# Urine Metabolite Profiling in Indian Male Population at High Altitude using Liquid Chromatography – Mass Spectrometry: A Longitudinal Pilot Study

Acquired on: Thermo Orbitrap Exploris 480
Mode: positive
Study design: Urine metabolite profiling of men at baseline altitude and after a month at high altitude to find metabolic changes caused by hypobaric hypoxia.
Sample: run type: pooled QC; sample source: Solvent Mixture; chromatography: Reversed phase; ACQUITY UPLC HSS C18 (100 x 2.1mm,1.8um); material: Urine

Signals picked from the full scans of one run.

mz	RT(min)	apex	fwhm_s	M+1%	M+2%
291.1742	5.50	2.6e6	3	-	-
327.0875	5.50	2.4e6	4	-	-
366.1766	5.50	2.1e6	7	-	-
390.1404	5.52	1.7e7	5	19	-
287.1607	5.52	1.1e7	5	13	8
121.0286	5.52	8.1e6	5	-	-
245.1864	5.52	4.4e6	9	-	-
418.1718	5.52	3.7e6	5	-	-
390.1953	5.52	3.5e6	5	21	-
342.1917	5.52	2.9e6	8	-	-
196.0608	5.52	2.4e6	6	-	-
232.1006	5.52	2.4e6	5	-	-
550.2327	5.52	2.3e6	4	-	-
169.1702	5.54	8.1e6	5	-	-
290.1967	5.54	6.2e6	6	-	-
161.0964	5.54	5.2e6	7	10	-
378.1768	5.54	5.0e6	7	14	-
383.1709	5.54	4.1e6	6	-	-
362.2181	5.54	3.8e6	4	-	-
250.1113	5.54	3.5e6	9	-	-
324.1811	5.54	2.9e6	5	-	-
362.2003	5.54	2.9e6	4	-	-
262.1290	5.54	2.7e6	4	-	-
307.1216	5.54	1.9e6	10	-	-
622.2926	5.55	4.9e6	4	-	-
423.1635	5.55	3.2e6	5	-	-
316.1759	5.55	3.0e6	5	-	-
249.1161	5.55	3.0e6	5	-	-
341.1350	5.55	2.9e6	4	-	-
335.1707	5.55	2.4e6	5	-	-
161.1327	5.55	2.4e6	4	-	-
163.1120	5.55	2.4e6	8	-	-
326.1717	5.55	2.1e6	8	-	-
379.1606	5.55	2.1e6	4	-	-
344.1711	5.57	1.1e7	5	16	-
388.1247	5.57	1.0e7	5	18	-
328.1033	5.57	9.1e6	5	13	-
152.0709	5.57	8.9e6	6	-	-
149.0963	5.57	8.6e6	5	-	-
194.0815	5.57	7.7e6	5	-	-
339.1669	5.57	7.6e6	4	-	-
119.0493	5.57	6.9e6	5	-	-
185.1175	5.57	6.5e6	6	-	-
368.1559	5.57	5.7e6	6	-	-
348.1290	5.57	4.0e6	5	-	-
458.5783	5.57	3.7e6	4	-	-
260.0592	5.57	3.6e6	4	-	-
195.0655	5.57	3.6e6	8	-	-
304.1219	5.57	3.4e6	5	-	-
431.1306	5.57	3.3e6	4	-	-
251.0854	5.57	3.3e6	5	-	-
294.1454	5.57	3.2e6	5	-	-
277.1187	5.57	3.1e6	5	-	-
407.2583	5.57	3.0e6	5	-	-
234.0588	5.57	2.8e6	3	-	-
360.1119	5.57	2.5e6	4	-	-
332.1533	5.57	2.2e6	10	29	-
371.0981	5.57	2.0e6	4	-	-
107.0857	5.57	1.9e6	9	-	-
116.0708	5.58	1.2e7	6	-	-
374.2004	5.58	1.2e7	4	21	-
347.1244	5.58	1.0e7	4	-	-
346.2231	5.58	9.3e6	10	16	-
241.1076	5.58	5.3e6	6	-	-
235.1697	5.58	5.1e6	4	-	-
247.1116	5.58	4.5e6	5	-	-
200.1074	5.58	4.3e6	4	-	-
217.1591	5.58	3.9e6	4	-	-
360.2024	5.58	3.2e6	5	-	-
195.1019	5.58	3.1e6	6	-	-
325.1400	5.58	3.1e6	5	-	-
276.1446	5.58	2.9e6	6	-	-
356.1896	5.58	2.5e6	5	-	-
259.1181	5.58	2.5e6	14	-	-
333.1483	5.58	2.1e6	4	-	-
506.1700	5.58	2.0e6	5	-	-
416.2136	5.60	1.3e7	4	15	-
420.1510	5.60	8.0e6	5	-	-
462.2344	5.60	7.4e6	5	22	-
427.1972	5.60	6.3e6	5	-	-
233.1540	5.60	5.0e6	5	-	-
390.1768	5.60	4.8e6	5	-	-
181.0862	5.60	4.2e6	7	-	-
320.1168	5.60	3.1e6	5	-	-
565.2009	5.60	2.6e6	4	-	-
195.1131	5.60	2.5e6	5	-	-
421.1693	5.60	2.1e6	7	-	-
325.1763	5.60	1.9e6	5	-	-
297.0884	5.60	1.9e6	6	-	-
404.1561	5.62	9.3e6	5	-	-
420.1874	5.62	7.1e6	12	18	-
239.1395	5.62	6.8e6	8	9	-
145.0287	5.62	6.3e6	4	-	-
248.1650	5.62	5.8e6	5	-	-
147.0807	5.62	4.5e6	6	-	-
186.0553	5.62	3.7e6	4	-	-
358.1504	5.62	3.6e6	7	-	-
222.1129	5.62	3.6e6	6	-	-
403.1608	5.62	2.5e6	6	-	-
417.1512	5.62	2.1e6	5	-	-
416.1561	5.63	1.3e7	4	15	-
304.2124	5.63	1.2e7	4	18	-
459.1619	5.63	5.1e6	5	-	-
362.2181	5.63	3.7e6	5	-	-
312.1811	5.63	2.9e6	6	-	-
211.0969	5.63	1.9e6	7	-	-
390.1404	5.65	1.7e7	5	18	-
245.1500	5.65	1.6e7	5	11	-
317.1713	5.65	1.4e7	5	14	-
328.2125	5.65	8.5e6	5	18	-
403.1970	5.65	7.6e6	5	20	-
346.1979	5.65	6.4e6	5	-	-
322.1325	5.65	5.9e6	5	-	-
197.0812	5.65	4.2e6	5	-	-
169.1702	5.65	4.0e6	5	-	-
297.1814	5.65	3.4e6	5	-	-
394.1717	5.65	3.4e6	9	20	-
433.1462	5.65	2.9e6	5	-	-
179.0706	5.65	2.8e6	13	-	-
352.1609	5.65	2.4e6	10	-	-
334.1690	5.65	2.0e6	4	-	-
118.0864	5.65	2.0e6	99	-	-
160.1335	5.67	9.1e6	5	-	-
350.0877	5.67	5.7e6	7	22	-
280.1548	5.67	5.0e6	5	-	-
329.1713	5.67	3.8e6	5	27	14
341.2441	5.67	2.9e6	4	-	-
217.1227	5.67	2.6e6	6	-	-
141.0913	5.67	2.1e6	8	-	-
461.1427	5.67	2.0e6	4	-	-
301.0858	5.68	9.6e6	4	13	-
174.1128	5.68	5.4e6	5	-	-
251.1394	5.68	5.4e6	4	-	-
128.1072	5.68	5.1e6	5	-	-
306.0648	5.68	3.6e6	6	-	-
267.1346	5.68	3.4e6	6	-	-
323.1099	5.68	3.3e6	5	-	-
156.1022	5.68	2.4e6	5	-	-
295.1657	5.68	2.2e6	5	-	-
474.1981	5.68	2.0e6	11	-	-
361.1501	5.70	1.7e7	5	19	-
341.1714	5.70	1.7e7	4	13	-
379.1607	5.70	9.5e6	5	17	-
343.1394	5.70	7.4e6	5	-	-
211.1332	5.70	5.4e6	10	16	-
203.1281	5.70	4.7e6	6	-	-
327.1557	5.70	4.3e6	5	-	-
300.1811	5.70	3.7e6	5	19	-
297.1450	5.70	3.4e6	5	-	-
237.1238	5.70	3.3e6	4	-	-
401.1428	5.70	3.3e6	6	-	-
201.1125	5.70	3.2e6	9	-	-
316.1218	5.70	3.1e6	4	-	-
175.1232	5.70	2.3e6	4	-	-
319.1269	5.70	2.1e6	4	-	-
219.1132	5.70	1.9e6	7	-	-
318.1375	5.71	1.0e7	5	17	-
261.1337	5.71	9.8e6	5	13	6
130.0656	5.71	6.4e6	5	-	-
579.2493	5.71	6.1e6	4	-	-
168.1022	5.71	5.8e6	5	-	-
186.1128	5.71	5.1e6	6	-	-
326.1117	5.71	5.1e6	5	-	-
387.1658	5.71	5.0e6	14	24	-
287.1032	5.71	3.8e6	4	-	-
327.2284	5.71	3.7e6	5	-	-
259.1003	5.71	3.2e6	4	-	-
305.1270	5.71	2.7e6	4	-	-
286.1191	5.71	2.7e6	5	-	-
162.0552	5.71	2.7e6	6	-	-
158.0603	5.71	2.6e6	5	-	-
267.1204	5.71	2.4e6	6	-	-
417.1889	5.71	1.9e6	5	-	-
278.1603	5.73	1.9e7	4	11	-
446.2605	5.73	1.5e7	4	20	-
225.1126	5.73	1.3e7	5	10	-
209.1176	5.73	7.6e6	18	13	-
283.1157	5.73	6.7e6	5	-	-
407.2219	5.73	5.2e6	4	20	-
306.1917	5.73	3.4e6	5	-	-
290.1062	5.73	3.1e6	5	-	-
531.2560	5.73	2.4e6	4	-	-
666.3187	5.73	2.2e6	4	-	-
290.1967	5.73	2.2e6	5	-	-
420.2238	5.73	2.0e6	17	-	-
427.1584	5.73	1.9e6	11	-	-
451.2157	5.73	1.9e6	4	-	-
330.1190	5.75	6.8e6	5	-	-
433.2666	5.75	6.2e6	4	-	-
308.1533	5.75	5.5e6	6	19	-
342.1917	5.75	3.8e6	10	-	-
405.1765	5.75	3.5e6	7	-	-
465.2087	5.75	3.5e6	6	22	-
478.2081	5.75	3.2e6	4	-	-
154.0865	5.75	3.2e6	4	-	-
372.2024	5.75	2.7e6	4	-	-
263.0954	5.75	2.1e6	10	-	-
344.2074	5.76	6.4e6	7	14	-
369.0824	5.76	4.1e6	5	-	-
324.1084	5.76	4.0e6	4	-	-
232.1184	5.76	3.9e6	4	-	-
434.1667	5.76	3.4e6	5	-	-
223.0970	5.76	3.4e6	6	-	-
386.1455	5.76	3.3e6	5	-	-
376.1797	5.76	3.3e6	5	-	-
401.1815	5.76	2.8e6	5	-	-
126.0915	5.76	2.7e6	6	-	-
231.1132	5.76	2.6e6	4	-	-
160.0760	5.76	2.5e6	5	-	-
281.0999	5.76	2.3e6	3	-	-
479.1879	5.76	2.2e6	5	-	-
318.2281	5.78	1.9e7	5	17	-
436.1823	5.78	9.0e6	5	18	-
194.1906	5.78	8.1e6	4	-	-
418.1353	5.78	7.3e6	5	-	-
350.0878	5.78	5.5e6	5	-	-
340.1034	5.78	4.9e6	5	14	-
390.1588	5.78	3.0e6	4	-	-
369.1188	5.78	2.9e6	4	-	-
261.1450	5.78	2.7e6	4	-	-
388.1247	5.78	2.3e6	9	-	-
193.0862	5.78	2.2e6	8	-	-
187.0968	5.78	2.0e6	10	-	-
392.1746	5.78	2.0e6	3	-	-
332.1533	5.78	2.0e6	5	-	-
574.1599	5.80	5.3e6	5	-	-
560.1806	5.80	3.9e6	8	24	-
303.1553	5.80	3.1e6	5	-	-
288.1811	5.80	2.8e6	6	-	-
250.1112	5.80	2.4e6	6	-	-
461.1413	5.80	1.9e6	5	-	-
130.0501	5.81	1.7e7	6	5	-
292.1583	5.81	1.6e7	5	10	-
228.1235	5.81	1.2e7	5	-	-
267.1320	5.81	9.7e6	5	-	-
129.0661	5.81	8.9e6	6	-	-
147.0767	5.81	4.5e6	6	-	-
227.1395	5.81	4.2e6	6	-	-
433.1826	5.81	4.0e6	15	17	-
284.1498	5.81	2.9e6	5	-	-
255.1344	5.81	2.5e6	6	-	-
200.1285	5.81	1.9e6	6	-	-
373.1501	5.83	1.9e7	6	19	-
460.2399	5.83	8.7e6	4	-	-
304.1219	5.83	5.3e6	5	-	-
404.1561	5.83	3.3e6	4	-	-
259.1004	5.83	2.5e6	4	-	-
366.2031	5.83	2.2e6	5	-	-
388.1612	5.84	9.1e6	5	20	-
464.2501	5.84	4.8e6	5	25	-
248.1861	5.84	4.2e6	5	-	-
390.1767	5.84	3.5e6	11	21	-
192.0659	5.84	3.1e6	12	-	-
146.0603	5.84	2.7e6	5	-	-
314.1427	5.84	2.6e6	5	-	-
230.1503	5.84	2.5e6	4	-	-
380.1825	5.84	2.3e6	4	-	-
197.1176	5.86	8.9e6	5	11	-
466.2303	5.86	5.0e6	5	27	-
550.2519	5.86	4.7e6	5	-	-
380.1923	5.86	4.6e6	5	-	-
334.1326	5.86	2.5e6	8	-	-
304.1761	5.86	2.4e6	6	-	-
373.1137	5.86	2.2e6	5	-	-
410.1916	5.86	2.1e6	8	-	-
327.1557	5.86	2.0e6	5	-	-
332.1169	5.86	2.0e6	9	-	-
407.2218	5.88	1.0e7	5	22	-
184.0971	5.88	9.8e6	5	-	-
313.1764	5.88	9.1e6	4	13	-
374.2003	5.88	7.8e6	4	-	-
436.2185	5.88	4.9e6	4	-	-
194.0815	5.88	4.4e6	5	-	-
164.0379	5.88	4.0e6	5	-	-
226.1133	5.88	3.6e6	4	-	-
262.1113	5.88	3.1e6	6	-	-
269.1387	5.88	2.8e6	14	-	-
443.1957	5.88	2.1e6	6	-	-
352.1033	5.88	1.9e6	6	-	-
479.2242	5.88	1.9e6	4	-	-
150.0552	5.88	1.9e6	4	-	-
149.0963	5.89	1.9e7	5	11	-
203.1282	5.89	1.4e7	5	10	-
185.1175	5.89	1.4e7	5	11	-
281.1137	5.89	1.0e7	5	16	-
207.1019	5.89	7.0e6	5	12	-
107.0857	5.89	6.5e6	5	-	-
109.0649	5.89	6.1e6	5	-	-
165.0913	5.89	5.5e6	25	-	-
121.1014	5.89	5.3e6	5	-	-
189.0914	5.89	4.2e6	7	-	-
430.2267	5.89	4.1e6	4	29	-
161.0964	5.89	3.6e6	11	-	-
211.1445	5.89	2.9e6	5	-	-
439.2196	5.89	2.7e6	5	-	-
262.1477	5.89	2.5e6	4	-	-
244.1184	5.89	2.5e6	5	-	-
264.1270	5.89	2.4e6	4	-	-
451.1643	5.89	2.3e6	5	-	-
131.0857	5.89	2.1e6	6	-	-
448.2374	5.89	2.0e6	8	31	-
225.1127	5.91	1.5e7	5	15	-
278.1603	5.91	1.5e7	5	-	-
296.1497	5.91	7.6e6	5	11	34
409.1866	5.91	7.3e6	5	-	-
390.1403	5.91	7.2e6	8	22	-
258.1704	5.91	7.1e6	5	-	-
322.1324	5.91	7.0e6	5	-	-
306.1916	5.91	6.8e6	5	-	-
227.1282	5.91	6.7e6	8	15	-
238.1078	5.91	4.4e6	5	-	-
210.0764	5.91	2.4e6	5	-	-
232.1548	5.91	2.0e6	5	-	-
428.2108	5.93	8.2e6	4	-	-
229.1438	5.93	6.1e6	6	-	-
232.1183	5.93	6.1e6	5	-	-
446.2217	5.93	5.7e6	4	48	-
462.2343	5.93	5.3e6	10	21	-
616.2257	5.93	5.2e6	5	30	-
247.1544	5.93	4.6e6	6	-	-
155.0705	5.93	2.7e6	7	-	-
495.2423	5.93	2.3e6	4	-	-
214.1077	5.93	2.2e6	5	-	-
199.0968	5.94	1.6e7	6	11	-
297.1450	5.94	1.6e7	4	16	-
490.2867	5.94	1.5e7	4	25	-
280.1218	5.94	9.7e6	5	-	-
302.1504	5.94	5.5e6	7	-	-
239.0893	5.94	5.5e6	6	-	-
251.1031	5.94	5.3e6	5	-	-
429.2132	5.94	4.1e6	5	-	-
141.0912	5.94	3.5e6	6	-	-
248.0922	5.94	3.1e6	6	-	-
217.1074	5.94	3.1e6	6	-	-
330.1376	5.94	3.0e6	6	-	-
123.0806	5.94	2.8e6	6	-	-
288.0846	5.94	2.3e6	4	-	-
148.0607	5.94	1.9e6	4	-	-
318.2280	5.96	1.1e7	5	17	-
265.1111	5.96	9.9e6	9	11	-
323.1243	5.96	4.7e6	4	18	-
320.1532	5.96	3.4e6	6	-	-
236.0921	5.96	2.6e6	13	-	-
374.2176	5.96	2.1e6	5	-	-
404.1923	5.96	2.1e6	5	-	-
172.0971	5.97	1.0e7	5	-	-
440.1019	5.97	8.1e6	5	-	-
431.0982	5.97	7.5e6	5	24	-
314.1967	5.97	5.0e6	6	-	-
315.1919	5.97	4.3e6	5	-	-
208.0971	5.97	4.2e6	5	-	-
401.1814	5.97	3.8e6	7	-	-
180.1022	5.97	3.0e6	4	-	-
388.1433	5.97	2.7e6	5	-	-
314.1174	5.97	2.5e6	4	-	-
310.1654	5.97	2.1e6	7	-	-
153.0913	5.97	2.1e6	14	-	-
157.1225	5.97	2.1e6	6	-	-
356.1897	5.99	1.9e7	5	20	3
374.2003	5.99	1.5e7	5	18	6
235.1697	5.99	1.1e7	5	13	-
217.1591	5.99	7.0e6	7	15	-
354.1918	5.99	4.5e6	4	-	-
155.1069	5.99	4.4e6	7	-	-
279.1345	5.99	3.6e6	5	-	-
360.1924	5.99	2.2e6	5	-	-
289.1223	5.99	2.1e6	4	-	-
247.1001	6.01	1.4e7	5	21	28
201.1125	6.01	1.2e7	7	10	4
230.0735	6.01	9.0e6	4	-	-
431.1921	6.01	6.3e6	5	23	-
327.1808	6.01	4.5e6	5	-	-
346.2230	6.01	4.1e6	5	-	-
418.1717	6.01	3.5e6	5	-	-
232.0705	6.01	2.6e6	4	-	-
147.0443	6.01	2.3e6	6	-	-
277.1110	6.01	2.0e6	11	-	-
448.1823	6.01	1.9e6	5	-	-
520.2399	6.02	9.2e6	5	25	-
503.2134	6.02	8.1e6	5	-	-
394.1716	6.02	7.2e6	6	19	-
504.2661	6.02	6.8e6	5	21	-
254.1028	6.02	6.2e6	6	13	-
338.0877	6.02	5.1e6	5	-	-
355.1143	6.02	5.0e6	5	-	-
118.0653	6.02	4.4e6	5	-	-
360.0697	6.02	4.3e6	4	-	-
278.1029	6.02	2.7e6	5	-	-
489.2344	6.02	2.5e6	5	-	-
144.0446	6.02	2.2e6	4	-	-
382.1327	6.02	2.2e6	5	-	-
291.1596	6.02	2.2e6	6	-	-
256.1184	6.02	2.0e6	10	-	-
422.2393	6.02	1.9e6	10	-	-
338.1967	6.02	1.9e6	6	-	-
186.1128	6.04	1.2e7	5	9	-
196.0608	6.04	6.5e6	5	-	-
300.0906	6.04	6.2e6	5	-	-
478.2292	6.04	3.7e6	7	22	-
161.0600	6.04	2.4e6	6	-	-
